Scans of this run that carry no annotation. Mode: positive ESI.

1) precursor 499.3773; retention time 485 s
{"mass": [193.117,295.264,459.230,459.268,459.323,460.328,478.321,497.337,497.372,499.375],
 "abundance": [6,6,5,9,53,15,8,6,9,100]}

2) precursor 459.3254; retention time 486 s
{"mass": [99.133,109.104,175.146,267.149,297.284,319.242,439.361,441.377,457.375,459.319],
 "abundance": [8,10,10,8,12,8,13,10,34,100]}

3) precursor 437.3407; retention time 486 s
{"mass": [97.066,121.045,154.103,159.096,173.135,281.194,321.268,403.326,435.357,437.341],
 "abundance": [6,6,8,6,6,6,6,6,9,100]}

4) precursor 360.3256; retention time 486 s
{"mass": [95.079,97.104,105.073,116.075,122.093,162.120,163.074,211.082,317.235,360.321],
 "abundance": [7,10,19,10,11,8,27,8,8,100]}

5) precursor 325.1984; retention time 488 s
{"mass": [97.101,139.112,167.143,182.160,227.128,235.206,249.207,265.249,275.276,325.202],
 "abundance": [11,20,8,12,8,9,10,23,10,100]}

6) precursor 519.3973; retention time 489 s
{"mass": [87.050,187.139,225.184,270.232,361.283,366.264,501.349,503.355,516.453,519.397],
 "abundance": [9,8,6,7,7,8,6,7,6,100]}

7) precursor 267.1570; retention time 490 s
{"mass": [96.084,97.107,149.015,249.132,249.253],
 "abundance": [30,37,100,51,45]}

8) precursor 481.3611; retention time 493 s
{"mass": [144.033,199.122,207.094,225.192,228.163,229.137,323.290,461.328,479.356,481.366],
 "abundance": [13,12,10,17,13,17,26,15,20,100]}

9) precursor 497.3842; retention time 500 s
{"mass": [179.141,197.160,215.126,216.137,224.200,242.211,263.227,323.293,495.353,495.401],
 "abundance": [18,22,78,18,44,19,20,100,21,26]}

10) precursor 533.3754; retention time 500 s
{"mass": [106.033,135.109,193.146,225.170,251.161,273.106,323.294,531.302,531.381,533.378],
 "abundance": [15,9,13,10,11,10,13,19,28,100]}

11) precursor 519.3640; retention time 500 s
{"mass": [97.068,139.114,239.155,267.162,281.117,297.209,412.357,517.289,517.392,519.368],
 "abundance": [10,12,11,10,17,11,11,10,100,61]}

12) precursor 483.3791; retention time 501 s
{"mass": [182.152,202.130,210.185,228.207,243.178,266.237,411.278,480.380,481.363,483.377],
 "abundance": [4,3,4,4,3,3,3,3,11,100]}

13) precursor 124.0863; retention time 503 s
{"mass": [124.055,124.083],
 "abundance": [18,100]}

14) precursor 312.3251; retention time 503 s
{"mass": [127.112,130.104,139.118,189.128,237.145,256.263,277.216],
 "abundance": [100,92,93,96,100,96,66]}

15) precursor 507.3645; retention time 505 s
{"mass": [213.151,227.120,229.149,277.197,489.362,504.398,505.320,505.375,505.428,507.362],
 "abundance": [11,14,14,7,8,16,10,13,10,100]}

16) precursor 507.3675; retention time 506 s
{"mass": [199.130,210.188,227.131,229.094,301.284,323.259,487.348,504.402,505.351,507.373],
 "abundance": [20,21,48,23,24,25,23,24,26,100]}

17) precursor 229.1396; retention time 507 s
{"mass": [120.152,125.090,137.091,171.094,189.113,190.121,211.089,229.140],
 "abundance": [6,11,13,21,21,17,16,100]}

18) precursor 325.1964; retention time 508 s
{"mass": [98.102,125.094,165.118,259.145,289.289,309.219,323.185,323.269,323.294,325.194],
 "abundance": [18,21,22,17,14,21,15,32,48,100]}

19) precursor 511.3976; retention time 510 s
{"mass": [97.099,213.152,229.142,230.140,247.234,294.146,323.292,324.299,493.383,494.314],
 "abundance": [7,7,100,12,8,6,62,24,28,9]}

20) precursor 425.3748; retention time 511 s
{"mass": [95.088,119.084,139.113,143.106,149.132,175.145,180.994,265.257,407.355,425.372],
 "abundance": [53,40,35,55,36,49,52,61,80,100]}

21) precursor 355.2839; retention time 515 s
{"mass": [111.115,123.112,159.105,162.052,176.122,240.061,277.220,280.218,335.255],
 "abundance": [87,35,84,100,78,73,89,21,43]}

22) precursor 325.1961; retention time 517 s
{"mass": [98.096,119.092,191.099,206.121,232.162,270.176,298.245,308.280,323.180,323.297],
 "abundance": [76,100,100,97,69,76,69,74,69,85]}

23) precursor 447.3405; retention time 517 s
{"mass": [139.063,159.121,167.070,212.990,227.144,275.270,333.117,428.355,445.243,445.352],
 "abundance": [27,20,19,20,20,18,20,26,100,69]}

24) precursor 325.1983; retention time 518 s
{"mass": [95.078,125.105,160.109,257.199,273.191,289.192,303.182,305.325,323.295,325.199],
 "abundance": [9,10,8,12,8,7,11,7,9,100]}

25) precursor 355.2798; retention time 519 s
{"mass": [124.122,153.166,228.193,239.139,266.210,321.251,337.262,352.270,353.279,353.316],
 "abundance": [75,70,43,53,54,64,100,34,59,63]}

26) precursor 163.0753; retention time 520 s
{"mass": [105.022,124.371],
 "abundance": [100,16]}

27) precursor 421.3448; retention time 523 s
{"mass": [106.079,173.129,175.155,177.164,180.990,191.169,207.164,217.159,218.143,421.342],
 "abundance": [11,14,13,15,13,15,15,37,12,100]}

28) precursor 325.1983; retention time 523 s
{"mass": [125.089,163.075,215.103,265.253,279.224,307.187,323.192,323.243,323.290,325.200],
 "abundance": [7,6,6,7,6,6,12,4,6,100]}

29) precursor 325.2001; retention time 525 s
{"mass": [111.076,167.124,175.081,249.099,270.131,285.283,323.171,323.274,323.316,325.201],
 "abundance": [9,7,7,7,8,8,8,22,8,100]}

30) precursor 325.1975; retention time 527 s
{"mass": [133.104,171.113,271.210,279.232,283.260,323.166,323.189,323.266,323.298,325.200],
 "abundance": [11,10,8,12,10,8,9,12,31,100]}

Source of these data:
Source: Homo sapiens
MS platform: maXis
Preparation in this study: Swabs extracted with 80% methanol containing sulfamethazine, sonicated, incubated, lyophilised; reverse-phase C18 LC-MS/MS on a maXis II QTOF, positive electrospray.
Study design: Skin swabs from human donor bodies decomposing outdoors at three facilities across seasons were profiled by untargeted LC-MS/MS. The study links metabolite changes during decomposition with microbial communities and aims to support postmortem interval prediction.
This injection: method: reverse phase C18, positive ESI, maXis II; clinical group: deceased; extract: 80% methanol; treatment: decomposition of donor body outdoors; material: skin swab
Project: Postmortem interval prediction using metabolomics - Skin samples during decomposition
